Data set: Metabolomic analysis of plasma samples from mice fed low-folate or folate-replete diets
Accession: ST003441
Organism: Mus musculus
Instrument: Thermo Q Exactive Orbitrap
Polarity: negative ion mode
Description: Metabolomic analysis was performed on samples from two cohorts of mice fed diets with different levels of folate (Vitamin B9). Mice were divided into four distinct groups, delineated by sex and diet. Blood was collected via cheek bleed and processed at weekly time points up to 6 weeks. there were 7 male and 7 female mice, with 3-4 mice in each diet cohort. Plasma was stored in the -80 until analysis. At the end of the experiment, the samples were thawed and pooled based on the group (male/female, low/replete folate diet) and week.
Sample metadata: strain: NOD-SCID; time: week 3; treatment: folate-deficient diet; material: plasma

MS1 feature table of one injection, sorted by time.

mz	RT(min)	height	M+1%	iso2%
167.108	14.19	4.0e4	-	-
179.064	14.20	4.0e4	-	-
205.095	14.22	1.7e5	-	-
245.088	14.22	6.0e4	-	-
196.090	14.24	5.8e4	-	-
317.025	14.24	4.9e4	-	-
202.052	14.30	4.8e4	-	-
114.936	14.34	5.6e4	-	-
91.022	14.39	4.8e5	-	-
887.313	14.53	9.6e4	83	-
187.121	14.61	8.6e4	-	-
246.992	14.63	9.3e4	-	-
276.932	14.75	1.0e5	-	-
280.904	14.77	8.1e4	-	-
121.030	14.87	2.9e5	-	-
234.934	14.89	3.9e4	-	-
380.864	14.91	4.6e4	-	-
358.882	14.93	8.2e4	-	-
195.906	15.01	2.2e5	10	-
198.955	15.03	1.9e5	-	-
196.904	15.03	6.8e4	-	-
117.929	15.03	6.8e4	-	-
273.884	15.05	7.1e4	-	-
125.900	15.05	6.4e4	-	-
272.884	15.09	2.9e5	-	-
192.912	15.09	7.7e4	-	-
125.900	15.09	5.2e4	-	-
220.937	15.15	7.5e4	-	-
143.108	15.17	3.2e5	-	-
194.940	15.17	1.3e5	-	-
298.914	15.17	1.2e5	-	-
140.966	15.17	5.7e4	-	-
274.881	15.19	4.5e4	-	-
114.933	15.27	2.0e5	-	-
113.937	15.27	4.5e4	-	-
134.920	15.29	4.3e4	-	-
115.077	15.33	2.3e5	-	-
350.862	15.33	6.9e4	30	-
114.936	15.33	4.7e4	-	-
91.022	15.35	4.4e5	-	-
